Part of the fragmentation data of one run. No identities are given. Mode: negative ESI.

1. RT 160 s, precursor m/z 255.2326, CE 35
> (255.233 100)
> (167.032 1)

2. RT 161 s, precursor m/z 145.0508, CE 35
> (118.040 100)
> (145.051 33)
> (77.013 8)
> (100.925 7)
> (99.080 7)
> (71.967 5)
> (68.937 5)
> (66.087 5)
> (130.028 4)

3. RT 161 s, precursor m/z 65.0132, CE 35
> (65.013 100)
> (64.005 2)
> (64.969 1)
> (63.961 1)

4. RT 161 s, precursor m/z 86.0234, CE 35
> (86.024 100)
> (78.413 11)
> (62.861 11)
> (55.197 10)
> (69.329 10)
> (66.296 10)
> (73.534 9)
> (60.032 9)

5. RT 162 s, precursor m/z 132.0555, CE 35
> (132.056 100)
> (91.029 95)
> (67.029 59)
> (105.045 31)
> (81.044 19)
> (65.013 13)
> (77.013 7)
> (64.018 6)
> (93.000 4)
> (54.965 3)

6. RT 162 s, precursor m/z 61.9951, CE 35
> (61.987 100)
> (61.995 41)
> (60.992 1)

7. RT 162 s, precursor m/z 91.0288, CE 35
> (91.029 100)
> (74.990 36)
> (50.002 21)
> (59.966 6)
> (64.018 6)
> (75.961 4)
> (65.013 2)
> (76.969 1)
> (55.084 1)

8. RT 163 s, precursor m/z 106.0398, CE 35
> (106.040 100)
> (65.013 13)
> (64.018 10)
> (59.995 2)
> (79.029 2)
> (80.036 1)
> (58.001 1)

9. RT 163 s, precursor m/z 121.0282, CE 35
> (121.028 100)
> (65.997 27)
> (93.033 15)
> (94.040 5)
> (61.050 5)

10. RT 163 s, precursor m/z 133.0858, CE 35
> (93.000 100)
> (65.013 73)
> (106.040 43)
> (83.049 40)
> (91.029 38)
> (101.060 28)
> (74.990 19)
> (67.029 16)
> (79.956 15)
> (133.086 11)
> (65.997 11)
> (64.018 10)
> (79.087 9)
> (50.013 8)
> (58.023 8)

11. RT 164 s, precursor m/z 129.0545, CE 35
> (111.044 100)
> (85.065 98)
> (83.049 91)
> (64.048 87)
> (57.033 84)
> (56.923 81)
> (117.959 76)

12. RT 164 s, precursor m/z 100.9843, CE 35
> (56.995 100)
> (58.029 60)
> (60.992 51)
> (74.993 40)
> (84.950 26)
> (63.892 17)
> (63.975 16)

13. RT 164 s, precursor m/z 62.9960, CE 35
> (62.996 100)

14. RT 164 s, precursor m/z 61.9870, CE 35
> (61.987 100)
> (61.995 43)
> (60.992 1)

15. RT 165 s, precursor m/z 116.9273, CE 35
> (116.927 100)
> (99.925 20)
> (90.008 2)
> (73.028 2)
> (71.049 1)

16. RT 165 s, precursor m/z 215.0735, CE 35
> (215.074 100)
> (66.965 22)
> (149.116 13)
> (65.957 12)
> (147.100 8)
> (144.008 5)
> (144.000 4)
> (142.996 4)
> (93.053 3)
> (92.049 3)
> (138.039 2)
> (158.007 2)
> (159.011 2)
> (139.042 1)
> (148.961 1)
> (64.969 1)
> (171.020 1)
> (171.102 1)
> (81.952 1)
> (63.961 1)
> (136.022 1)
> (116.933 1)

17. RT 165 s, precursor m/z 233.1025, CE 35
> (83.049 100)
> (81.033 16)
> (145.050 10)
> (233.103 7)
> (127.039 3)

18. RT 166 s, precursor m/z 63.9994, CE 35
> (63.999 100)
> (61.099 3)
> (52.323 3)
> (61.097 3)
> (53.694 2)

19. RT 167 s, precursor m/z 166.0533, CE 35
> (166.054 100)
> (79.956 45)
> (80.964 4)

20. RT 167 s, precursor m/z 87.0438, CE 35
> (87.044 100)
> (53.469 4)
> (55.507 4)
> (82.518 4)
> (72.175 4)
> (59.540 4)
> (64.184 4)
> (69.080 4)
> (56.716 4)
> (69.136 3)
> (52.512 3)
> (50.262 3)

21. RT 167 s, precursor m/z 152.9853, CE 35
> (152.985 100)
> (79.956 60)
> (80.964 47)
> (78.958 25)
> (96.959 24)
> (125.000 12)
> (109.039 8)
> (81.033 5)
> (82.029 3)
> (67.029 2)
> (109.065 2)
> (71.893 2)
> (111.055 2)
> (111.044 2)
> (79.043 2)
> (119.985 2)
> (51.049 2)
> (75.009 2)

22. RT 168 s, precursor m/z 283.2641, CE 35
> (283.264 100)

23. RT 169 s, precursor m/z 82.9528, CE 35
> (82.953 100)
> (66.958 5)
> (81.033 1)

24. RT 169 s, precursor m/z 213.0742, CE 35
> (213.078 100)
> (64.969 19)
> (149.116 12)
> (63.961 9)
> (147.100 7)
> (142.004 5)
> (141.001 3)
> (93.053 3)
> (92.049 3)
> (136.043 3)
> (157.015 2)
> (137.046 2)
> (65.968 2)
> (156.012 1)
> (148.112 1)
> (146.097 1)
> (66.965 1)

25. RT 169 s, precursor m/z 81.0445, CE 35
> (81.045 100)
> (65.013 18)
> (64.018 6)

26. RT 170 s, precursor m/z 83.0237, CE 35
> (83.024 100)
> (66.958 16)
> (81.033 2)

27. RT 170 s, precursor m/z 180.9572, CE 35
> (74.993 100)
> (140.965 41)
> (158.975 13)
> (80.916 6)
> (180.957 5)
> (96.959 5)
> (80.964 3)
> (78.958 3)
> (95.975 3)
> (61.987 3)
> (71.980 2)
> (83.110 2)

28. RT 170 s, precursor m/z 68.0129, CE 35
> (68.013 100)
> (50.002 36)
> (65.997 3)
> (57.986 1)
> (54.017 1)

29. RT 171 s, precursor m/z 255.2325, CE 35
> (255.233 100)
> (167.032 1)

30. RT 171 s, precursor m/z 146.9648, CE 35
> (61.987 100)
> (105.044 5)
> (119.024 3)
> (106.040 2)
> (78.966 2)
> (68.013 2)

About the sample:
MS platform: Q Exactive
Setting: Puget Sound seawater, 8 m depth, summer
Latitude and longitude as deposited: 48.15 N, 123.01 W
Method: HILIC negative mode DDA
Dose: 90 nM
Material: marine particulate matter on filter
Treatment: 13C7,15N-labelled homarine
Time: 6 hours
Project: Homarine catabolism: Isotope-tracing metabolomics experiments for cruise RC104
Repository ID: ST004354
